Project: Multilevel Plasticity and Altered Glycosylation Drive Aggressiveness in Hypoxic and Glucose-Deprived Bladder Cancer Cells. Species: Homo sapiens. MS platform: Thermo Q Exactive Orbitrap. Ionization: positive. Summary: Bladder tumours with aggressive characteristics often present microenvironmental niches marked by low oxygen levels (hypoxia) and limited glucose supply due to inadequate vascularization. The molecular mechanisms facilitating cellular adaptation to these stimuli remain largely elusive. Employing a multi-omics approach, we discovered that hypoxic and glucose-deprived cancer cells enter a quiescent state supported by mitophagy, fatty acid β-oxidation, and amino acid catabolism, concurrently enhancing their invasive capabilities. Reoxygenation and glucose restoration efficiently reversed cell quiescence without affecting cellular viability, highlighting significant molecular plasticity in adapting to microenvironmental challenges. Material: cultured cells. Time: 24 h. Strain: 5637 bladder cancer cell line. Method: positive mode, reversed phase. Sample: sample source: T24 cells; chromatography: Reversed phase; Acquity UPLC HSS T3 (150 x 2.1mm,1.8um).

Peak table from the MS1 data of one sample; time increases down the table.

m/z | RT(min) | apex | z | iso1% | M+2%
102.5360 | 1.02 | 8.6e4 | - | - | -
152.0360 | 1.02 | 8.2e4 | - | - | -
182.0290 | 1.02 | 7.5e4 | - | - | -
135.0235 | 1.02 | 6.5e4 | - | - | -
168.1244 | 1.02 | 5.7e4 | - | - | -
90.0090 | 1.04 | 2.2e5 | - | - | -
88.5097 | 1.04 | 2.1e5 | - | - | -
112.9788 | 1.04 | 1.2e5 | - | - | -
77.9994 | 1.04 | 1.2e5 | - | - | -
161.0388 | 1.04 | 1.1e5 | - | - | -
462.1463 | 1.04 | 1.1e5 | - | - | -
212.0165 | 1.04 | 9.4e4 | - | - | -
162.9491 | 1.04 | 9.3e4 | - | - | -
223.9885 | 1.04 | 7.9e4 | - | - | -
140.0018 | 1.07 | 2.7e5 | - | - | -
100.0248 | 1.07 | 2.7e5 | - | - | -
317.1147 | 1.07 | 2.6e5 | - | - | -
113.9585 | 1.07 | 1.5e5 | - | - | -
115.9643 | 1.07 | 1.4e5 | - | - | -
142.0349 | 1.07 | 1.2e5 | - | - | -
204.0447 | 1.07 | 1.1e5 | - | - | -
180.9597 | 1.07 | 9.2e4 | - | - | -
277.8599 | 1.07 | 8.9e4 | - | - | -
83.0394 | 1.07 | 8.6e4 | - | - | -
99.0340 | 1.07 | 7.8e4 | - | - | -
114.9613 | 1.07 | 7.4e4 | - | - | -
115.9627 | 1.07 | 7.3e4 | - | - | -
113.9708 | 1.09 | 2.7e5 | - | - | -
158.9978 | 1.09 | 1.6e5 | - | - | -
222.9596 | 1.09 | 1.4e5 | - | - | -
167.9820 | 1.09 | 1.4e5 | - | - | -
86.0607 | 1.09 | 1.2e5 | - | - | -
160.9769 | 1.09 | 8.7e4 | - | - | -
160.0549 | 1.09 | 8.6e4 | - | - | -
114.0976 | 1.09 | 8.6e4 | - | - | -
177.0082 | 1.09 | 8.2e4 | - | - | -
163.0507 | 1.09 | 8.1e4 | - | - | -
142.9664 | 1.09 | 8.1e4 | - | - | -
149.0337 | 1.09 | 8.1e4 | - | - | -
257.0418 | 1.09 | 7.8e4 | - | - | -
162.0340 | 1.09 | 7.6e4 | - | - | -
210.0604 | 1.09 | 7.3e4 | - | - | -
99.5128 | 1.09 | 7.3e4 | - | - | -
122.0195 | 1.11 | 3.2e5 | - | - | -
136.0112 | 1.11 | 3.1e5 | - | - | -
113.9562 | 1.11 | 2.4e5 | - | - | -
136.0163 | 1.11 | 2.0e5 | - | - | -
141.9487 | 1.11 | 1.3e5 | - | - | -
141.9682 | 1.11 | 1.3e5 | - | - | -
144.9661 | 1.11 | 1.2e5 | - | - | -
290.9122 | 1.11 | 1.1e5 | - | - | -
141.9825 | 1.11 | 1.1e5 | - | - | -
214.0034 | 1.11 | 1.0e5 | - | - | -
88.0238 | 1.11 | 9.6e4 | - | - | -
119.0287 | 1.11 | 9.4e4 | - | - | -
209.9400 | 1.11 | 8.6e4 | - | - | -
157.0111 | 1.11 | 7.5e4 | - | - | -
96.9612 | 1.11 | 7.3e4 | - | - | -
129.9514 | 1.13 | 2.6e5 | - | - | -
294.8627 | 1.13 | 1.8e5 | - | - | -
236.0341 | 1.13 | 1.4e5 | - | - | -
237.9349 | 1.13 | 1.1e5 | - | - | -
214.0399 | 1.13 | 9.5e4 | - | - | -
148.9326 | 1.13 | 8.3e4 | - | - | -
115.5389 | 1.13 | 7.8e4 | - | - | -
162.9832 | 1.13 | 5.6e4 | - | - | -
222.0185 | 1.15 | 2.6e5 | - | - | -
136.0150 | 1.15 | 2.2e5 | - | - | -
170.9815 | 1.15 | 1.9e5 | - | - | -
141.9644 | 1.15 | 1.4e5 | - | - | -
264.0290 | 1.15 | 1.2e5 | - | - | -
175.9419 | 1.15 | 1.0e5 | - | - | -
190.9873 | 1.15 | 9.8e4 | - | - | -
93.0705 | 1.15 | 9.6e4 | - | - | -
293.8550 | 1.15 | 9.2e4 | - | - | -
121.9663 | 1.15 | 9.1e4 | - | - | -
109.0110 | 1.15 | 8.2e4 | - | - | -
166.9431 | 1.15 | 8.1e4 | - | - | -
275.8888 | 1.17 | 3.2e5 | - | - | -
217.0384 | 1.17 | 2.6e5 | - | - | -
146.9818 | 1.17 | 2.0e5 | - | - | -
97.0654 | 1.17 | 1.7e5 | - | - | -
215.0238 | 1.17 | 9.6e4 | - | - | -
303.8837 | 1.17 | 9.5e4 | - | - | -
215.1642 | 1.17 | 9.4e4 | - | - | -
128.9893 | 1.17 | 9.2e4 | - | - | -
200.9723 | 1.17 | 8.6e4 | - | - | -
193.1588 | 1.17 | 8.0e4 | - | - | -
112.0954 | 1.17 | 7.5e4 | - | - | -
131.9670 | 1.20 | 2.2e5 | - | - | -
145.9662 | 1.20 | 1.8e5 | - | - | -
219.8978 | 1.20 | 1.8e5 | - | - | -
99.0446 | 1.20 | 1.7e5 | - | - | -
108.9587 | 1.20 | 1.5e5 | - | - | -
185.1537 | 1.20 | 1.1e5 | - | - | -
156.9745 | 1.20 | 8.6e4 | - | - | -
328.8676 | 1.20 | 7.7e4 | - | - | -
136.0836 | 1.20 | 7.3e4 | - | - | -
100.0843 | 1.20 | 7.1e4 | - | - | -
135.1170 | 1.22 | 1.6e5 | - | - | -
83.0498 | 1.22 | 1.5e5 | - | - | -
163.9766 | 1.22 | 1.2e5 | - | - | -
140.1149 | 1.22 | 8.7e4 | - | - | -
127.0215 | 1.22 | 8.1e4 | - | - | -
155.1430 | 1.22 | 7.9e4 | - | - | -
237.1160 | 1.22 | 7.6e4 | - | - | -
149.9610 | 1.24 | 3.2e5 | - | - | -
129.0911 | 1.24 | 3.0e5 | - | - | -
81.0706 | 1.24 | 3.0e5 | - | - | -
153.1274 | 1.24 | 2.9e5 | - | - | -
105.9352 | 1.24 | 2.6e5 | - | - | -
208.9437 | 1.24 | 2.5e5 | - | - | -
137.1325 | 1.24 | 2.4e5 | - | - | -
75.0812 | 1.24 | 2.3e5 | - | - | -
177.1274 | 1.24 | 2.2e5 | - | - | -
176.9717 | 1.24 | 2.1e5 | - | - | -
157.9739 | 1.24 | 1.9e5 | - | - | -
178.9459 | 1.24 | 1.7e5 | - | - | -
237.9083 | 1.24 | 1.5e5 | - | - | -
271.2629 | 1.24 | 1.5e5 | - | - | -
219.0313 | 1.24 | 1.4e5 | - | - | -
120.9810 | 1.24 | 1.4e5 | - | - | -
250.0133 | 1.24 | 1.4e5 | - | - | -
83.0862 | 1.24 | 1.2e5 | - | - | -
91.0548 | 1.24 | 1.2e5 | - | - | -
124.0187 | 1.24 | 1.1e5 | - | - | -
121.0078 | 1.24 | 1.1e5 | - | - | -
186.9562 | 1.24 | 1.0e5 | - | - | -
236.9384 | 1.24 | 9.7e4 | - | - | -
167.1430 | 1.24 | 9.3e4 | - | - | -
123.9455 | 1.24 | 8.9e4 | - | - | -
149.9804 | 1.24 | 8.4e4 | - | - | -
164.1151 | 1.24 | 7.6e4 | - | - | -
218.0236 | 1.24 | 7.3e4 | - | - | -
143.0703 | 1.24 | 6.8e4 | - | - | -
143.1066 | 1.26 | 3.3e5 | - | - | -
89.9404 | 1.26 | 3.3e5 | - | - | -
127.0756 | 1.26 | 2.9e5 | - | - | -
157.1223 | 1.26 | 2.8e5 | - | - | -
145.1223 | 1.26 | 2.7e5 | - | - | -
125.0599 | 1.26 | 2.7e5 | - | - | -
97.0082 | 1.26 | 2.6e5 | - | - | -
111.1172 | 1.26 | 2.5e5 | - | - | -
117.9460 | 1.26 | 2.4e5 | - | - | -
85.0654 | 1.26 | 2.3e5 | - | - | -
199.1693 | 1.26 | 2.3e5 | - | - | -
120.0891 | 1.26 | 2.1e5 | - | - | -
371.1010 | 1.26 | 2.1e5 | - | - | -
107.0496 | 1.26 | 1.9e5 | - | - | -
297.0823 | 1.26 | 1.9e5 | - | - | -
174.9851 | 1.26 | 1.8e5 | - | - | -
113.0965 | 1.26 | 1.7e5 | - | - | -
156.9661 | 1.26 | 1.6e5 | - | - | -
98.9759 | 1.26 | 1.4e5 | - | - | -
78.9977 | 1.26 | 1.3e5 | - | - | -
223.0636 | 1.26 | 1.3e5 | - | - | -
136.0046 | 1.26 | 1.2e5 | - | - | -
115.1121 | 1.26 | 1.2e5 | - | - | -
226.9543 | 1.26 | 1.1e5 | - | - | -
117.9351 | 1.26 | 1.0e5 | - | - | -
106.9431 | 1.26 | 1.0e5 | - | - | -
162.0549 | 1.26 | 9.5e4 | - | - | -
274.9011 | 1.26 | 9.2e4 | - | - | -
97.1017 | 1.26 | 8.0e4 | - | - | -
149.0598 | 1.26 | 7.5e4 | - | - | -
149.0446 | 1.26 | 7.3e4 | - | - | -
129.1275 | 1.28 | 1.8e5 | - | - | -
89.0604 | 1.28 | 1.6e5 | - | - | -
146.9965 | 1.28 | 1.6e5 | - | - | -
445.1198 | 1.28 | 1.3e5 | - | - | -
202.9874 | 1.28 | 1.2e5 | - | - | -
145.9534 | 1.28 | 1.1e5 | - | - | -
232.0136 | 1.28 | 1.1e5 | - | - | -
105.9556 | 1.28 | 9.1e4 | - | - | -
195.1743 | 1.28 | 8.8e4 | - | - | -
97.0290 | 1.28 | 6.6e4 | - | - | -
214.0897 | 1.28 | 6.0e4 | - | - | -
185.9848 | 1.30 | 3.3e5 | - | - | -
133.0078 | 1.30 | 3.1e5 | - | - | -
147.0441 | 1.30 | 2.4e5 | - | - | -
119.0495 | 1.30 | 1.7e5 | - | - | -
129.0547 | 1.33 | 1.1e5 | - | - | -
130.9264 | 1.33 | 7.4e4 | - | - | -
106.0084 | 1.33 | 7.1e4 | - | - | -
99.0141 | 1.35 | 2.6e5 | - | - | -
223.9193 | 1.35 | 1.2e5 | - | - | -
181.1587 | 1.35 | 7.8e4 | - | - | -
113.9700 | 1.35 | 6.0e4 | - | - | -
119.9886 | 1.37 | 7.3e4 | - | - | -
165.1274 | 1.37 | 6.5e4 | - | - | -
164.0788 | 1.39 | 8.3e4 | - | - | -
160.0685 | 1.41 | 9.9e4 | - | - | -
204.1383 | 1.41 | 6.3e4 | - | - | -
203.0589 | 1.43 | 9.4e4 | - | - | -
207.9854 | 1.45 | 6.7e4 | - | - | -
159.9619 | 1.45 | 5.4e4 | - | - | -
136.0755 | 1.48 | 1.6e5 | - | - | -
258.8861 | 1.48 | 1.5e5 | - | - | -
113.9600 | 1.48 | 1.3e5 | - | - | -
107.0707 | 1.48 | 9.6e4 | - | - | -
